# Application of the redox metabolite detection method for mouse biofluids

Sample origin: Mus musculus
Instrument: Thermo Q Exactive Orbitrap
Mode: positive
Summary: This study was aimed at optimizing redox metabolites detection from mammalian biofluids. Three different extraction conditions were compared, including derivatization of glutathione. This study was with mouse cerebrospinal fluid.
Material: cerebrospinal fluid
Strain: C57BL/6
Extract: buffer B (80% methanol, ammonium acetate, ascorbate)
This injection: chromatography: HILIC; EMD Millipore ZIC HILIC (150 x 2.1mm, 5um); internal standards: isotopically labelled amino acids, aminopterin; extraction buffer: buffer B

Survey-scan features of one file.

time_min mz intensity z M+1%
14.10 223.169 1.7e4 - -
14.13 199.091 5.1e4 - -
14.13 209.074 4.4e4 - -
14.13 225.052 2.6e4 - -
14.13 196.105 2.4e4 - -
14.13 686.200 1.7e4 - -
14.15 131.090 6.9e4 - -
14.15 169.094 6.9e4 - -
14.15 120.089 2.8e4 - -
14.15 249.067 2.3e4 - -
14.15 152.118 2.3e4 - -
14.15 417.238 2.3e4 - -
14.15 577.413 2.0e4 - -
14.15 256.983 2.0e4 - -
14.15 177.112 2.0e4 - -
14.15 221.117 1.9e4 - -
14.15 157.086 1.8e4 - -
14.18 154.123 5.6e4 - -
14.18 472.339 3.3e4 - -
14.18 115.075 2.0e4 - -
14.18 119.040 1.8e4 - -
14.20 220.177 2.3e4 - -
14.20 220.182 2.2e4 - -
14.20 759.220 2.2e4 - -
14.20 331.016 2.1e4 - -
14.20 251.135 1.7e4 - -
14.23 247.226 2.1e4 - -
14.23 539.164 2.1e4 - -
14.23 99.055 1.9e4 - -
14.25 312.167 2.9e4 - -
14.25 100.039 2.5e4 - -
14.25 550.216 2.2e4 - -
14.25 239.128 2.2e4 - -
14.25 137.096 2.1e4 - -
14.25 166.046 2.1e4 - -
14.25 533.387 1.9e4 - -
14.25 153.102 1.8e4 - -
14.25 223.096 1.8e4 - -
14.25 159.100 1.6e4 - -
14.25 187.097 1.6e4 - -
14.25 159.113 1.6e4 - -
14.28 131.118 2.9e4 - -
14.28 113.071 2.8e4 - -
14.28 476.321 2.3e4 - -
14.28 518.432 1.8e4 - -
14.30 230.140 3.0e4 - -
14.30 300.201 2.0e4 - -
14.33 148.060 2.4e4 - -
14.33 297.058 2.2e4 - -
14.33 118.123 2.2e4 - -
14.33 445.119 2.1e4 - -
14.33 417.238 2.1e4 - -
14.33 103.956 1.8e4 - -
14.33 116.002 1.8e4 - -
14.33 152.107 1.8e4 - -
14.33 200.128 1.7e4 - -
14.33 362.898 1.6e4 - -
14.33 239.102 1.6e4 - -
14.35 380.336 2.6e4 - -
14.35 200.201 2.2e4 - -
14.35 304.899 2.1e4 - -
14.35 476.198 2.1e4 - -
14.35 229.199 1.8e4 - -
14.38 153.127 2.7e4 - -
14.38 203.143 2.5e4 - -
14.38 314.147 2.4e4 - -
14.38 153.139 2.2e4 - -
14.38 177.112 2.2e4 - -
14.38 266.914 2.2e4 - -
14.38 452.880 2.2e4 - -
14.40 424.363 3.5e4 - -
14.40 126.066 2.6e4 - -
14.40 120.044 2.4e4 - -
14.40 439.220 2.4e4 - -
14.40 250.891 2.3e4 - -
14.40 137.046 2.1e4 - -
14.40 140.082 2.1e4 - -
14.40 136.112 2.1e4 - -
14.40 556.441 2.0e4 - -
14.40 400.254 1.9e4 - -
14.40 114.066 1.8e4 - -
14.40 150.091 1.7e4 - -
14.43 140.118 3.7e4 - -
14.43 238.180 3.3e4 - -
14.43 394.352 2.9e4 - -
14.43 305.268 2.7e4 - -
14.43 400.305 2.5e4 - -
14.43 327.252 2.2e4 - -
14.43 285.200 2.2e4 - -
14.43 137.071 1.9e4 - -
14.43 293.195 1.8e4 - -
14.43 256.175 1.7e4 - -
14.43 322.258 1.6e4 - -
14.45 405.299 2.5e4 - -
14.45 278.268 2.3e4 - -
14.45 141.066 1.9e4 - -
14.45 312.228 1.8e4 - -
14.45 121.101 1.7e4 - -
14.45 181.170 1.7e4 - -
14.45 195.138 1.5e4 - -
14.45 165.113 1.5e4 - -
14.48 280.983 2.8e4 - -
14.48 139.087 2.2e4 - -
14.50 415.042 3.5e4 - -
14.50 140.959 2.8e4 - -
14.50 156.077 2.7e4 - -
14.50 292.908 2.4e4 - -
14.50 143.048 2.1e4 - -
14.50 118.050 1.9e4 - -
14.53 236.897 4.1e4 - -
14.53 208.133 2.8e4 - -
14.53 304.299 2.2e4 - -
14.53 142.134 2.2e4 - -
14.53 155.154 2.2e4 - -
14.53 336.310 2.1e4 - -
14.53 126.128 2.1e4 - -
14.55 364.136 3.0e4 - -
14.55 121.076 2.9e4 - -
14.55 251.046 2.8e4 - -
14.55 79.021 2.6e4 - -
14.55 197.154 2.5e4 - -
14.55 185.153 2.3e4 - -
14.55 340.882 2.2e4 - -
14.55 226.097 2.0e4 - -
14.55 221.074 1.9e4 - -
14.55 291.252 1.9e4 - -
14.58 185.118 3.8e4 - -
14.58 170.165 3.6e4 - -
14.58 126.103 2.9e4 - -
14.58 138.103 2.5e4 - -
14.60 175.111 3.7e4 - -
14.63 465.376 3.7e4 - -
14.63 444.331 3.2e4 - -
14.63 224.185 2.9e4 - -
14.63 294.206 1.9e4 - -
14.63 229.199 1.8e4 - -
14.66 185.118 5.5e4 - -
14.66 200.164 4.8e4 - -
14.66 130.097 4.5e4 - -
14.66 362.210 2.7e4 - -
14.66 241.059 2.2e4 - -
14.66 200.128 2.2e4 - -
14.66 99.055 2.0e4 - -
14.66 221.117 1.7e4 - -
14.68 98.984 4.7e4 - -
14.68 175.126 3.9e4 - -
14.68 74.099 2.9e4 - -
14.68 218.895 2.8e4 - -
14.68 309.227 2.4e4 - -
14.68 493.407 2.0e4 - -
14.68 417.039 1.8e4 - -
14.71 122.006 6.1e4 - -
14.71 197.101 5.4e4 - -
14.71 138.105 3.7e4 - -
14.71 285.200 3.1e4 - -
14.71 322.909 2.5e4 - -
14.71 124.076 1.7e4 - -
14.73 175.112 4.1e4 - -
14.73 759.220 2.6e4 - -
14.73 101.107 2.6e4 - -
14.73 520.435 2.3e4 - -
14.73 157.086 2.2e4 - -
14.76 158.092 6.7e4 - -
14.76 185.136 4.6e4 - -
14.76 187.131 3.0e4 - -
14.76 193.122 2.5e4 - -
14.76 70.065 2.4e4 - -
14.76 118.123 2.3e4 - -
14.76 760.217 2.2e4 - -
14.78 207.109 6.7e4 - -
14.78 122.084 3.3e4 - -
14.78 332.999 3.1e4 - -
14.78 448.349 2.7e4 - -
14.78 278.268 2.6e4 - -
14.78 300.201 2.2e4 - -
14.81 185.118 6.0e4 - -
14.81 144.102 2.7e4 - -
14.81 229.091 2.6e4 - -
14.81 512.415 2.5e4 - -
14.81 126.091 2.2e4 - -
14.83 116.071 4.0e4 - -
14.83 449.366 3.8e4 - -
14.83 277.179 3.0e4 - -
14.83 612.181 2.8e4 - -
14.83 220.177 2.5e4 - -
14.83 75.076 2.4e4 - -
14.83 297.058 2.2e4 - -
14.86 173.201 3.2e4 - -
14.86 358.979 3.1e4 - -
14.86 201.160 2.4e4 - -
14.86 240.180 2.2e4 - -
14.86 284.149 2.0e4 - -
14.86 340.881 2.0e4 - -
14.86 154.123 2.0e4 - -
14.86 400.253 1.9e4 - -
14.86 152.118 1.8e4 - -
14.86 136.076 1.8e4 - -
14.86 180.110 1.8e4 - -
14.86 152.071 1.7e4 - -
14.88 167.104 3.9e4 - -
14.88 685.201 3.0e4 - -
14.88 437.345 2.7e4 - -
14.88 556.441 2.4e4 - -
14.88 183.138 2.1e4 - -
14.88 327.252 2.0e4 - -
14.88 289.273 2.0e4 - -
14.88 152.107 1.6e4 - -
14.91 476.321 2.4e4 - -
14.91 239.128 2.3e4 - -
14.91 278.247 2.0e4 - -
14.91 235.154 1.8e4 - -
14.91 116.002 1.6e4 - -
14.93 240.096 2.9e4 - -
14.93 550.217 2.1e4 - -
14.93 126.128 2.0e4 - -
14.93 304.899 1.9e4 - -
14.93 127.050 1.7e4 - -
14.96 174.112 1.9e4 - -
14.96 250.891 1.8e4 - -
14.96 193.122 1.7e4 - -
14.96 448.349 1.7e4 - -
14.96 400.305 1.5e4 - -
14.98 98.984 4.4e4 - -
14.98 472.339 3.0e4 - -
14.98 460.269 2.9e4 - -
14.98 156.102 2.8e4 - -
14.98 308.279 2.3e4 - -
14.98 99.055 2.3e4 - -
14.98 127.123 2.0e4 - -
14.98 137.096 1.7e4 - -
14.98 195.088 1.6e4 - -
15.01 570.456 3.0e4 - -
15.01 112.095 2.9e4 - -
15.01 708.487 2.7e4 - -
15.01 142.134 2.5e4 - -
15.01 180.159 2.4e4 - -
15.01 154.948 2.4e4 - -
15.01 292.908 2.3e4 - -
15.01 115.075 2.2e4 - -
15.01 208.133 2.2e4 - -
15.01 170.129 2.0e4 - -
15.01 425.287 1.5e4 - -
15.03 194.154 2.4e4 - -
15.03 177.112 1.8e4 - -
15.06 185.154 2.7e4 - -
15.06 191.128 2.6e4 - -
15.06 273.253 2.3e4 - -
15.06 159.100 1.8e4 - -
15.06 288.253 1.7e4 - -
15.08 188.129 2.3e4 - -
15.08 417.238 2.0e4 - -
15.08 159.157 1.9e4 - -
15.08 223.096 1.8e4 - -
15.08 344.227 1.8e4 - -
15.11 155.154 2.0e4 - -
15.11 209.165 1.9e4 - -
15.13 217.107 2.5e4 - -
15.13 180.044 2.0e4 - -
15.13 327.252 1.8e4 - -
15.13 166.086 1.8e4 - -
15.18 196.105 2.3e4 - -
15.18 261.121 1.9e4 - -
15.21 153.139 2.2e4 - -
15.21 187.133 2.0e4 - -
15.21 118.050 2.0e4 - -
15.21 457.157 1.5e4 - -
15.23 760.217 1.8e4 - -
15.23 378.874 1.7e4 - -
15.26 156.077 1.9e4 - -
15.26 368.424 1.9e4 - -
15.26 140.082 1.8e4 - -
15.28 758.219 3.5e4 - -
15.28 124.041 3.4e4 - -
15.28 136.112 2.3e4 - -
15.28 210.112 2.2e4 - -
15.28 539.163 2.0e4 - -
15.28 124.076 1.7e4 - -
15.31 268.190 2.7e4 - -
15.31 189.148 2.1e4 - -
15.33 180.159 2.2e4 - -
15.33 254.175 2.2e4 - -
15.33 290.268 2.2e4 - -
15.33 123.092 1.9e4 - -
15.33 118.123 1.9e4 - -
15.33 183.138 1.9e4 - -
15.33 408.272 1.9e4 - -
15.33 286.117 1.8e4 - -
15.33 279.180 1.7e4 - -
15.33 155.081 1.6e4 - -
15.36 189.135 4.4e4 - -
15.36 212.164 2.8e4 - -
15.36 251.070 2.4e4 - -
15.36 250.891 2.1e4 - -
15.36 304.899 2.1e4 - -
15.36 197.154 2.1e4 - -
15.36 79.021 1.7e4 - -
15.38 98.984 4.0e4 - -
15.38 550.217 2.4e4 - -
15.38 111.117 2.0e4 - -
15.38 241.059 2.0e4 - -
15.38 195.088 1.8e4 - -
15.41 153.102 2.1e4 - -
15.41 195.138 1.6e4 - -
15.43 580.322 4.6e4 - -
15.43 452.880 3.0e4 - -
15.43 154.948 2.2e4 - -
15.43 151.075 2.0e4 - -
15.43 175.112 1.9e4 - -
15.43 88.112 1.8e4 - -
15.43 359.922 1.7e4 - -
15.43 203.143 1.6e4 - -
15.43 164.136 1.6e4 - -
15.46 314.147 2.2e4 - -
15.46 686.199 2.1e4 - -
15.46 138.103 2.0e4 - -
15.46 221.074 1.9e4 - -
15.46 129.066 1.8e4 - -
15.46 171.959 1.6e4 - -
15.46 154.123 1.6e4 - -
15.48 172.141 2.2e4 - -
15.48 405.299 2.1e4 - -
15.48 125.060 1.9e4 - -
15.48 156.113 1.9e4 - -
15.48 112.095 1.8e4 - -
15.48 304.299 1.6e4 - -
15.51 142.086 2.9e4 - -
15.51 91.054 2.5e4 - -
15.51 188.941 2.4e4 - -
15.51 220.177 2.2e4 - -
15.51 322.910 2.1e4 - -
15.51 159.157 2.1e4 - -
15.51 480.233 1.9e4 - -
15.51 418.893 1.9e4 - -
15.51 448.349 1.6e4 - -
15.54 304.937 2.2e4 - -
15.54 200.201 1.9e4 - -
15.54 493.349 1.8e4 - -
15.56 186.185 3.1e4 - -
15.56 187.945 1.6e4 - -
15.59 230.175 2.3e4 - -
15.59 126.091 1.8e4 - -
15.59 137.025 1.7e4 - -
15.61 139.087 2.3e4 - -
15.61 131.118 2.0e4 - -
15.64 203.956 4.7e4 - -
15.66 75.093 4.2e4 - -
15.66 98.984 4.2e4 - -
15.66 252.123 3.3e4 - -
15.66 103.131 2.7e4 - -
15.66 375.902 2.5e4 - -
15.66 180.044 2.3e4 - -
15.66 211.952 2.2e4 - -
15.66 144.175 2.1e4 - -
15.66 140.082 2.0e4 - -
15.66 155.081 2.0e4 - -
15.66 581.325 1.9e4 - -
15.66 152.118 1.9e4 - -
15.66 121.076 1.8e4 - -
15.66 275.258 1.8e4 - -
15.69 206.067 3.9e4 - -
15.69 129.139 2.6e4 - -
15.69 126.128 2.3e4 - -
15.69 261.121 2.0e4 - -
15.69 294.122 1.8e4 - -
15.69 99.055 1.7e4 - -
15.69 256.175 1.7e4 - -
15.69 118.065 1.6e4 - -
15.71 148.060 2.4e4 - -
15.71 472.339 2.3e4 - -
15.71 159.157 2.2e4 - -
15.71 193.122 2.1e4 - -
15.71 251.978 2.0e4 - -
15.71 577.413 1.9e4 - -
15.71 156.077 1.9e4 - -
15.71 368.424 1.8e4 - -
15.71 123.092 1.8e4 - -
15.71 173.117 1.7e4 - -
15.71 439.220 1.6e4 - -
15.71 87.044 1.6e4 - -
15.74 327.077 3.3e4 - -
15.74 208.133 2.1e4 - -
15.74 121.101 2.0e4 - -
15.74 155.982 1.9e4 - -
15.76 138.103 2.6e4 - -
15.76 217.107 2.1e4 - -
15.76 120.089 2.0e4 - -
15.76 195.138 1.7e4 - -
15.79 143.081 2.2e4 - -
15.79 134.117 2.2e4 - -
15.79 187.133 2.0e4 - -
15.79 137.096 1.7e4 - -
15.81 139.050 5.8e4 - -
15.81 125.038 3.7e4 - -
15.81 614.482 2.2e4 - -
15.81 539.163 2.2e4 - -
15.81 251.070 2.1e4 - -
15.81 209.165 2.0e4 - -
15.81 305.268 1.8e4 - -
15.81 199.133 1.8e4 - -
15.81 164.136 1.7e4 - -
